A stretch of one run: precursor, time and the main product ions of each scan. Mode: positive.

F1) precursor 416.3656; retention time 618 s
122.074 -> 6, 123.079 -> 7, 150.068 -> 19, 151.076 -> 100, 152.081 -> 13, 164.083 -> 4,
191.108 -> 23, 416.363 -> 13

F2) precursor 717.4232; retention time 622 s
95.086 -> 7, 109.107 -> 8, 137.097 -> 7, 184.075 -> 72, 228.149 -> 6, 308.293 -> 5,
325.162 -> 6, 497.277 -> 100, 498.276 -> 35, 499.280 -> 6, 573.485 -> 15, 574.498 -> 9,
577.515 -> 60, 578.520 -> 34, 658.613 -> 13, 669.436 -> 6, 715.591 -> 10, 717.419 -> 40

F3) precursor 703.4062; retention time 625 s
125.002 -> 5, 163.111 -> 5, 184.074 -> 100, 235.131 -> 7, 333.194 -> 5, 337.130 -> 6,
483.218 -> 6, 497.272 -> 4, 551.365 -> 4, 645.374 -> 11, 671.383 -> 51, 672.385 -> 21,
673.379 -> 5, 685.350 -> 7, 701.334 -> 5, 701.424 -> 14, 703.410 -> 30

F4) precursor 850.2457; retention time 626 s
184.075 -> 10, 223.066 -> 18, 281.050 -> 19, 285.011 -> 7, 297.084 -> 12, 299.061 -> 9,
341.019 -> 14, 355.069 -> 100, 356.072 -> 26, 357.068 -> 20, 359.027 -> 15, 371.100 -> 47,
372.102 -> 26, 373.094 -> 11, 429.088 -> 40, 430.085 -> 8, 431.083 -> 12, 445.118 -> 26

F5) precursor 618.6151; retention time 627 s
181.084 -> 6, 264.270 -> 24, 269.933 -> 7, 288.931 -> 5, 289.943 -> 7, 333.949 -> 6,
373.963 -> 8, 393.971 -> 20, 413.975 -> 9, 415.974 -> 14, 416.951 -> 6, 455.991 -> 14,
457.982 -> 8, 476.000 -> 18, 477.989 -> 30, 540.003 -> 100, 558.014 -> 27, 615.527 -> 11

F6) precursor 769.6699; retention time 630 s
179.000 -> 7, 184.074 -> 100, 185.077 -> 7, 267.098 -> 3, 341.300 -> 5, 624.492 -> 4,
625.511 -> 8, 627.531 -> 22, 628.530 -> 9, 767.725 -> 4, 769.669 -> 36

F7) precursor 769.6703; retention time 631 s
178.999 -> 7, 180.001 -> 5, 184.074 -> 100, 185.077 -> 6, 341.299 -> 4, 624.497 -> 8,
625.504 -> 9, 627.529 -> 13, 628.532 -> 6, 629.539 -> 4, 767.558 -> 3, 769.674 -> 30

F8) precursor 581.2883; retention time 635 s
81.071 -> 4, 123.041 -> 5, 142.939 -> 4, 153.051 -> 5, 186.066 -> 10, 205.083 -> 4,
237.114 -> 5, 266.284 -> 40, 267.289 -> 13, 311.137 -> 4, 312.326 -> 18, 313.334 -> 7,
452.360 -> 100, 453.361 -> 37, 454.362 -> 6, 561.571 -> 6, 579.276 -> 6, 579.666 -> 4

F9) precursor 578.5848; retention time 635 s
186.065 -> 5, 209.120 -> 6, 263.128 -> 9, 266.285 -> 75, 267.283 -> 11, 279.161 -> 6,
284.298 -> 7, 312.326 -> 17, 313.337 -> 7, 323.143 -> 6, 393.191 -> 7, 409.157 -> 5,
452.361 -> 100, 453.360 -> 15, 560.486 -> 5, 560.573 -> 22, 575.418 -> 5, 576.544 -> 5

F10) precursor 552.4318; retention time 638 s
123.042 -> 8, 123.117 -> 10, 133.102 -> 10, 143.085 -> 8, 145.100 -> 15, 147.117 -> 11,
157.103 -> 6, 171.119 -> 5, 177.164 -> 7, 181.082 -> 6, 187.148 -> 5, 196.129 -> 5,
209.078 -> 5, 221.121 -> 9, 223.094 -> 5, 226.171 -> 6, 404.315 -> 6, 550.625 -> 100

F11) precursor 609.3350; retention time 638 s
123.043 -> 6, 125.019 -> 6, 169.051 -> 5, 177.088 -> 7, 207.100 -> 5, 237.111 -> 7,
279.115 -> 6, 319.205 -> 5, 337.164 -> 8, 378.267 -> 6, 607.321 -> 5, 607.402 -> 7,
609.338 -> 100

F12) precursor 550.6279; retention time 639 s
107.085 -> 6, 145.105 -> 9, 147.118 -> 6, 159.117 -> 13, 173.133 -> 7, 184.127 -> 5,
193.087 -> 6, 197.083 -> 7, 209.082 -> 7, 225.165 -> 8, 237.109 -> 6, 265.104 -> 6,
291.161 -> 6, 305.132 -> 5, 305.220 -> 5, 489.236 -> 6, 547.338 -> 5, 550.626 -> 100

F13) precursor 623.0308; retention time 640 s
269.941 -> 6, 291.937 -> 7, 331.954 -> 7, 352.941 -> 6, 353.954 -> 7, 393.968 -> 19,
413.971 -> 13, 415.972 -> 12, 455.986 -> 10, 457.974 -> 5, 475.993 -> 18, 477.986 -> 27,
478.991 -> 6, 540.004 -> 84, 541.009 -> 21, 558.012 -> 23, 619.431 -> 4, 623.030 -> 100

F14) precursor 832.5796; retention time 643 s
146.982 -> 44, 184.075 -> 79, 506.361 -> 12, 625.522 -> 8, 627.531 -> 10, 647.496 -> 33,
648.510 -> 19, 649.514 -> 35, 650.523 -> 29, 651.534 -> 7, 771.486 -> 34, 772.497 -> 16,
773.502 -> 41, 774.509 -> 19, 775.538 -> 10, 776.611 -> 8, 830.561 -> 73, 832.581 -> 100

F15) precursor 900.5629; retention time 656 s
86.098 -> 16, 123.043 -> 15, 226.950 -> 17, 237.109 -> 13, 305.977 -> 25, 648.506 -> 13,
649.513 -> 43, 663.502 -> 13, 771.497 -> 26, 772.492 -> 14, 773.504 -> 45, 774.505 -> 21,
830.562 -> 61, 831.561 -> 35, 832.574 -> 100, 833.580 -> 57, 834.596 -> 15, 900.564 -> 18

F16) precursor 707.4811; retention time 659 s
177.086 -> 7, 184.075 -> 15, 195.096 -> 6, 267.115 -> 5, 419.005 -> 5, 439.316 -> 5,
465.263 -> 5, 528.466 -> 7, 639.489 -> 100, 640.492 -> 36, 641.502 -> 6, 704.443 -> 5

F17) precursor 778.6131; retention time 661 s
146.984 -> 15, 184.073 -> 100, 236.231 -> 5, 264.262 -> 4, 295.041 -> 4, 374.300 -> 4,
419.188 -> 5, 575.493 -> 6, 597.478 -> 21, 599.492 -> 6, 613.485 -> 5, 639.495 -> 11,
640.491 -> 9, 641.483 -> 5, 721.470 -> 18, 722.484 -> 9, 778.611 -> 62

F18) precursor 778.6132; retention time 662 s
86.097 -> 5, 146.983 -> 14, 184.073 -> 100, 185.074 -> 7, 191.069 -> 4, 236.233 -> 6,
311.150 -> 8, 379.175 -> 4, 397.188 -> 6, 575.499 -> 6, 576.506 -> 6, 597.469 -> 12,
639.488 -> 25, 640.495 -> 13, 641.501 -> 6, 721.474 -> 12, 722.472 -> 5, 778.609 -> 60

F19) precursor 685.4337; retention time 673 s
90.980 -> 2, 197.077 -> 2, 216.921 -> 2, 239.086 -> 2, 311.143 -> 2, 369.182 -> 2,
381.193 -> 2, 521.260 -> 2, 683.336 -> 4, 683.428 -> 3, 685.428 -> 100

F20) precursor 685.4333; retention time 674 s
184.075 -> 1, 197.080 -> 1, 685.429 -> 100

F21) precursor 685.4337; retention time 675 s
685.429 -> 100

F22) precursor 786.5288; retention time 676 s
122.097 -> 35, 124.087 -> 100, 125.090 -> 5, 164.010 -> 5, 184.073 -> 90, 185.077 -> 4,
495.263 -> 9, 551.327 -> 21, 552.325 -> 10, 599.490 -> 4, 607.384 -> 38, 608.390 -> 10,
645.480 -> 6, 663.448 -> 33, 664.453 -> 18, 665.510 -> 7, 744.457 -> 4, 782.553 -> 5

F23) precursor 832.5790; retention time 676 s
86.099 -> 5, 146.980 -> 24, 173.077 -> 45, 184.075 -> 12, 191.030 -> 5, 647.495 -> 10,
649.507 -> 48, 650.510 -> 13, 651.517 -> 9, 665.510 -> 8, 666.511 -> 5, 771.490 -> 13,
772.493 -> 10, 773.499 -> 41, 774.501 -> 17, 775.503 -> 8, 830.556 -> 18, 832.577 -> 100

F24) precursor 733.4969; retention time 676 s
69.046 -> 7, 184.072 -> 38, 185.074 -> 8, 551.342 -> 5, 665.506 -> 100, 666.508 -> 72,
667.516 -> 15, 668.513 -> 5, 688.437 -> 13, 689.452 -> 12

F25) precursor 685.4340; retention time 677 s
685.429 -> 100

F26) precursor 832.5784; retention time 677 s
146.982 -> 12, 173.077 -> 45, 184.074 -> 7, 341.300 -> 5, 627.527 -> 7, 647.493 -> 22,
648.495 -> 6, 649.509 -> 52, 650.509 -> 12, 665.495 -> 5, 685.444 -> 8, 686.432 -> 7,
771.483 -> 11, 773.493 -> 41, 774.516 -> 15, 775.507 -> 5, 830.548 -> 28, 832.578 -> 100

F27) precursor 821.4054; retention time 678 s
107.969 -> 8, 146.979 -> 7, 156.141 -> 10, 184.074 -> 22, 216.932 -> 7, 228.877 -> 6,
527.020 -> 6, 665.514 -> 10, 685.425 -> 100, 686.424 -> 37, 687.436 -> 6, 687.481 -> 6,
695.449 -> 13, 754.523 -> 7, 767.446 -> 6, 778.996 -> 7, 817.611 -> 6, 818.603 -> 6

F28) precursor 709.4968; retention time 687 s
90.977 -> 6, 641.504 -> 100, 642.506 -> 50, 643.505 -> 11, 652.471 -> 3

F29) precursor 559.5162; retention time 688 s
123.041 -> 1, 158.965 -> 1, 193.084 -> 1, 195.103 -> 1, 197.081 -> 1, 279.042 -> 1,
365.188 -> 1, 557.288 -> 1, 557.423 -> 1, 559.512 -> 100

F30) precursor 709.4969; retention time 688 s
641.504 -> 100, 642.508 -> 51, 643.512 -> 10

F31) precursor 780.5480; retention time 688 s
86.098 -> 4, 124.086 -> 5, 146.981 -> 35, 162.012 -> 4, 162.999 -> 6, 184.073 -> 59,
237.108 -> 4, 575.495 -> 13, 597.479 -> 39, 598.481 -> 13, 599.484 -> 6, 641.505 -> 100,
642.511 -> 54, 643.516 -> 9, 721.469 -> 34, 721.635 -> 4, 722.478 -> 5, 780.542 -> 54

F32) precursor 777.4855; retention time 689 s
86.097 -> 7, 146.982 -> 30, 156.982 -> 4, 184.076 -> 21, 195.096 -> 5, 465.243 -> 5,
575.494 -> 13, 576.504 -> 4, 597.472 -> 22, 598.496 -> 11, 599.498 -> 4, 641.503 -> 100,
642.509 -> 42, 643.517 -> 6, 721.470 -> 28, 722.477 -> 8

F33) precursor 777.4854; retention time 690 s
86.096 -> 13, 124.999 -> 12, 146.981 -> 86, 184.073 -> 35, 309.162 -> 9, 365.096 -> 9,
395.189 -> 11, 465.236 -> 9, 479.268 -> 10, 575.491 -> 19, 576.496 -> 12, 597.481 -> 77,
598.489 -> 20, 641.509 -> 95, 642.513 -> 44, 643.512 -> 9, 721.469 -> 100, 722.475 -> 39

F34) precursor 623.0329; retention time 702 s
158.960 -> 13, 162.930 -> 9, 236.235 -> 15, 252.265 -> 8, 264.268 -> 100, 265.275 -> 22,
277.138 -> 11, 282.274 -> 9, 291.194 -> 8, 333.129 -> 10, 365.149 -> 9, 539.993 -> 9,
557.250 -> 11, 586.581 -> 8, 604.594 -> 53, 605.607 -> 24, 621.312 -> 16, 623.025 -> 84

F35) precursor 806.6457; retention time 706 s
86.096 -> 4, 146.981 -> 11, 184.072 -> 100, 226.952 -> 4, 264.266 -> 5, 599.503 -> 3,
621.478 -> 9, 622.469 -> 4, 625.518 -> 8, 626.530 -> 3, 667.514 -> 3, 672.622 -> 15,
673.625 -> 10, 745.464 -> 13, 749.503 -> 6, 750.504 -> 5, 804.536 -> 12, 806.638 -> 55

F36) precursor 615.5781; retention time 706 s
90.976 -> 5, 123.046 -> 6, 158.963 -> 6, 193.081 -> 5, 197.077 -> 7, 216.918 -> 6,
223.095 -> 7, 226.950 -> 6, 237.109 -> 7, 251.123 -> 6, 333.163 -> 9, 443.197 -> 6,
551.187 -> 5, 612.441 -> 5, 613.349 -> 13, 615.571 -> 100

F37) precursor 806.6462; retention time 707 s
86.100 -> 4, 146.980 -> 8, 184.073 -> 100, 226.948 -> 6, 231.063 -> 4, 603.510 -> 4,
604.529 -> 4, 621.476 -> 9, 625.500 -> 6, 672.614 -> 14, 673.626 -> 10, 745.466 -> 10,
746.466 -> 3, 747.483 -> 4, 749.501 -> 9, 750.502 -> 7, 804.543 -> 20, 806.638 -> 82

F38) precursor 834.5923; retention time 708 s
86.097 -> 8, 146.980 -> 27, 184.073 -> 11, 627.531 -> 6, 647.501 -> 11, 648.487 -> 7,
649.509 -> 52, 650.516 -> 19, 651.509 -> 9, 771.488 -> 6, 773.499 -> 38, 774.499 -> 49,
775.518 -> 8, 830.551 -> 7, 831.557 -> 10, 832.574 -> 100, 832.653 -> 54, 834.595 -> 8

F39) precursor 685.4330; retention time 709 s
132.988 -> 2, 181.083 -> 2, 217.107 -> 2, 251.126 -> 3, 317.208 -> 22, 318.210 -> 3,
339.136 -> 2, 385.182 -> 4, 411.195 -> 3, 682.352 -> 3, 683.338 -> 4, 683.588 -> 2,
683.628 -> 4, 685.426 -> 100

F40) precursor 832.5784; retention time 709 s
146.982 -> 18, 184.072 -> 15, 226.951 -> 6, 389.088 -> 4, 435.199 -> 6, 489.226 -> 4,
627.531 -> 10, 647.493 -> 7, 648.494 -> 6, 649.506 -> 53, 650.507 -> 19, 771.483 -> 18,
772.488 -> 4, 773.498 -> 34, 774.502 -> 23, 775.511 -> 10, 830.559 -> 12, 832.573 -> 100

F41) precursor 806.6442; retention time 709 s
86.097 -> 4, 146.981 -> 8, 184.073 -> 100, 264.269 -> 4, 621.474 -> 9, 622.491 -> 3,
625.509 -> 9, 670.607 -> 3, 672.618 -> 12, 673.623 -> 11, 745.471 -> 8, 746.472 -> 4,
749.490 -> 6, 750.504 -> 7, 804.542 -> 18, 806.636 -> 65

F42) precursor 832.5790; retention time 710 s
123.121 -> 6, 146.981 -> 35, 184.071 -> 6, 226.954 -> 6, 341.300 -> 6, 467.259 -> 5,
535.151 -> 5, 627.529 -> 9, 647.487 -> 13, 649.510 -> 57, 650.509 -> 34, 651.544 -> 8,
771.485 -> 14, 773.501 -> 51, 774.501 -> 22, 775.508 -> 7, 830.557 -> 27, 832.572 -> 100

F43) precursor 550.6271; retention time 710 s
122.102 -> 4, 123.045 -> 10, 148.983 -> 4, 177.088 -> 4, 179.073 -> 4, 181.085 -> 5,
235.128 -> 5, 237.111 -> 5, 266.278 -> 8, 279.118 -> 6, 293.133 -> 5, 307.153 -> 3,
315.189 -> 5, 481.258 -> 5, 489.279 -> 4, 547.351 -> 7, 550.620 -> 100

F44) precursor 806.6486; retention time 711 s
86.094 -> 4, 146.981 -> 5, 184.073 -> 100, 185.075 -> 6, 621.478 -> 10, 622.478 -> 4,
625.525 -> 3, 626.514 -> 6, 670.603 -> 5, 672.617 -> 6, 745.465 -> 9, 746.485 -> 3,
749.490 -> 3, 749.524 -> 4, 750.511 -> 8, 751.495 -> 3, 804.543 -> 17, 806.637 -> 24

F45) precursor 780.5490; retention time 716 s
86.097 -> 20, 146.981 -> 77, 158.962 -> 3, 164.994 -> 3, 184.073 -> 36, 185.074 -> 3,
465.245 -> 3, 575.498 -> 22, 576.499 -> 10, 577.498 -> 3, 597.479 -> 81, 598.480 -> 22,
599.478 -> 6, 721.469 -> 66, 722.471 -> 38, 723.473 -> 12, 778.523 -> 3, 780.539 -> 100

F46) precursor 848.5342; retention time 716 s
86.102 -> 6, 146.984 -> 5, 226.945 -> 6, 415.097 -> 6, 425.214 -> 6, 597.470 -> 21,
598.480 -> 13, 712.977 -> 6, 721.466 -> 42, 722.465 -> 19, 723.479 -> 6, 780.462 -> 6,
780.543 -> 100, 781.543 -> 57, 782.558 -> 17, 783.548 -> 12

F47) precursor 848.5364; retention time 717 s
86.096 -> 12, 146.980 -> 19, 216.926 -> 4, 575.502 -> 11, 597.472 -> 13, 598.468 -> 12,
721.469 -> 39, 722.474 -> 24, 723.477 -> 5, 780.544 -> 100, 781.549 -> 65, 782.550 -> 15,
783.525 -> 4, 846.641 -> 4

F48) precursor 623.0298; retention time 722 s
277.140 -> 11, 295.102 -> 9, 323.140 -> 15, 331.959 -> 15, 353.962 -> 10, 367.182 -> 9,
415.972 -> 18, 455.985 -> 17, 457.987 -> 9, 477.983 -> 47, 482.270 -> 9, 539.997 -> 100,
541.006 -> 17, 558.009 -> 55, 621.316 -> 10, 621.361 -> 15, 621.433 -> 12

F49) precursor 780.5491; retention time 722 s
86.097 -> 14, 146.982 -> 65, 147.986 -> 2, 184.073 -> 46, 185.076 -> 3, 465.231 -> 4,
524.310 -> 2, 575.498 -> 23, 576.499 -> 9, 577.506 -> 3, 597.481 -> 61, 598.483 -> 30,
599.492 -> 7, 600.487 -> 2, 721.471 -> 65, 722.475 -> 28, 723.478 -> 13, 780.546 -> 100

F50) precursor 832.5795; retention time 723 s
86.097 -> 9, 146.982 -> 17, 184.073 -> 12, 489.236 -> 3, 627.534 -> 4, 628.531 -> 3,
647.495 -> 7, 648.499 -> 4, 649.513 -> 44, 650.510 -> 17, 651.520 -> 6, 771.480 -> 6,
773.502 -> 53, 774.503 -> 23, 775.507 -> 9, 780.554 -> 3, 830.554 -> 15, 832.573 -> 100

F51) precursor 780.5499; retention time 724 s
86.097 -> 7, 146.982 -> 53, 147.986 -> 2, 184.073 -> 51, 185.076 -> 2, 465.230 -> 2,
575.499 -> 15, 576.500 -> 6, 577.510 -> 3, 597.479 -> 65, 598.485 -> 24, 599.491 -> 8,
643.521 -> 3, 721.470 -> 63, 722.475 -> 28, 723.476 -> 8, 724.489 -> 2, 780.543 -> 100

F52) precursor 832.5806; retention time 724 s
86.097 -> 10, 146.982 -> 26, 184.074 -> 13, 627.532 -> 10, 647.493 -> 10, 648.503 -> 8,
649.511 -> 41, 650.511 -> 32, 651.524 -> 10, 771.488 -> 7, 772.481 -> 4, 773.502 -> 59,
774.504 -> 30, 775.514 -> 9, 776.522 -> 4, 780.549 -> 5, 830.559 -> 18, 832.575 -> 100

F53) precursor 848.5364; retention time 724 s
86.097 -> 4, 146.983 -> 5, 184.072 -> 5, 226.951 -> 4, 575.491 -> 3, 597.480 -> 15,
598.492 -> 5, 721.474 -> 18, 722.480 -> 8, 780.542 -> 100, 781.545 -> 36, 782.548 -> 18,
783.555 -> 4, 848.547 -> 6

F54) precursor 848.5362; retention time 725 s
146.983 -> 11, 184.076 -> 6, 575.496 -> 3, 597.478 -> 14, 598.487 -> 9, 721.470 -> 21,
722.473 -> 11, 780.544 -> 100, 781.544 -> 43, 782.550 -> 17, 783.558 -> 5

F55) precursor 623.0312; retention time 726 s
289.944 -> 5, 290.919 -> 4, 291.981 -> 4, 330.998 -> 4, 331.952 -> 6, 351.958 -> 7,
353.955 -> 4, 393.967 -> 17, 413.968 -> 5, 415.968 -> 13, 416.948 -> 4, 455.981 -> 9,
457.975 -> 7, 477.987 -> 24, 540.003 -> 71, 541.001 -> 9, 558.010 -> 13, 623.026 -> 100

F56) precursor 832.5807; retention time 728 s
86.097 -> 6, 146.981 -> 22, 184.073 -> 9, 283.020 -> 3, 341.303 -> 3, 627.525 -> 8,
628.528 -> 4, 647.493 -> 5, 649.510 -> 50, 650.512 -> 21, 651.520 -> 8, 771.485 -> 4,
773.499 -> 56, 774.506 -> 29, 775.509 -> 10, 776.580 -> 4, 830.560 -> 10, 832.574 -> 100

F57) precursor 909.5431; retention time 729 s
226.949 -> 12, 283.017 -> 100, 284.020 -> 7, 362.921 -> 11, 430.912 -> 16, 597.481 -> 4,
627.529 -> 13, 628.527 -> 7, 629.537 -> 6, 649.510 -> 21, 650.517 -> 9, 651.524 -> 5,
780.542 -> 20, 781.547 -> 11, 782.556 -> 5, 832.569 -> 5, 907.513 -> 10, 909.535 -> 68

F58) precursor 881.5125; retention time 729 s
226.951 -> 17, 283.018 -> 63, 305.974 -> 11, 336.924 -> 24, 404.912 -> 19, 430.911 -> 14,
472.896 -> 30, 540.888 -> 13, 621.474 -> 15, 625.512 -> 11, 627.523 -> 12, 780.542 -> 100,
781.547 -> 32, 782.547 -> 14, 809.587 -> 25, 810.590 -> 22, 811.592 -> 13, 881.501 -> 50

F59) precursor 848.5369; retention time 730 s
146.982 -> 10, 226.953 -> 3, 597.482 -> 12, 598.485 -> 4, 721.471 -> 23, 722.476 -> 11,
723.477 -> 4, 780.545 -> 100, 781.548 -> 52, 782.555 -> 21, 783.558 -> 7, 848.531 -> 3

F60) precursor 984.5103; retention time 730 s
226.954 -> 6, 430.908 -> 4, 721.480 -> 6, 780.545 -> 100, 781.549 -> 43, 781.624 -> 4,
782.557 -> 17, 783.562 -> 6, 832.568 -> 4, 833.579 -> 4, 848.533 -> 18, 849.532 -> 9,
850.544 -> 4

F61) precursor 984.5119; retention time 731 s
146.983 -> 5, 226.952 -> 12, 308.895 -> 3, 649.515 -> 4, 721.479 -> 13, 722.478 -> 11,
780.551 -> 100, 781.553 -> 49, 782.565 -> 19, 783.569 -> 6, 830.566 -> 3, 832.579 -> 17,
833.578 -> 10, 834.593 -> 7, 848.539 -> 19, 849.536 -> 17, 850.536 -> 5, 916.549 -> 4

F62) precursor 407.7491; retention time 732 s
86.098 -> 73, 125.001 -> 47, 153.024 -> 19, 163.016 -> 88, 170.997 -> 24, 174.992 -> 22,
184.074 -> 100, 184.986 -> 19, 185.012 -> 40, 187.010 -> 22, 189.008 -> 21, 199.024 -> 27,
225.045 -> 35, 239.059 -> 22, 333.149 -> 31, 334.173 -> 46, 335.165 -> 80, 337.169 -> 49

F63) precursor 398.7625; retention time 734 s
86.098 -> 19, 125.002 -> 7, 163.016 -> 9, 181.028 -> 4, 184.075 -> 6, 224.108 -> 3,
295.196 -> 9, 296.198 -> 4, 313.207 -> 10, 319.196 -> 100, 320.199 -> 14, 321.208 -> 7,
331.220 -> 4, 337.206 -> 88, 338.210 -> 15, 339.220 -> 6

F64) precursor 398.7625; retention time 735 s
86.098 -> 18, 125.000 -> 9, 163.017 -> 11, 166.064 -> 3, 181.026 -> 5, 214.920 -> 3,
295.195 -> 15, 313.208 -> 7, 319.196 -> 100, 320.200 -> 22, 321.209 -> 12, 331.214 -> 4,
337.207 -> 71, 338.209 -> 15, 339.221 -> 7, 341.199 -> 3, 355.218 -> 4

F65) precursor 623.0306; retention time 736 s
214.919 -> 6, 289.945 -> 4, 331.955 -> 6, 351.958 -> 5, 393.970 -> 11, 413.982 -> 7,
415.974 -> 5, 455.988 -> 10, 475.998 -> 10, 477.988 -> 26, 540.007 -> 73, 541.007 -> 12,
558.014 -> 29, 623.032 -> 100

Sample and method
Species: Homo sapiens
MS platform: maXis
Clinical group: inflammatory bowel disease
Material: blood serum
Title: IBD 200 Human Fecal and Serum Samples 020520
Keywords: human, fecal, IBD
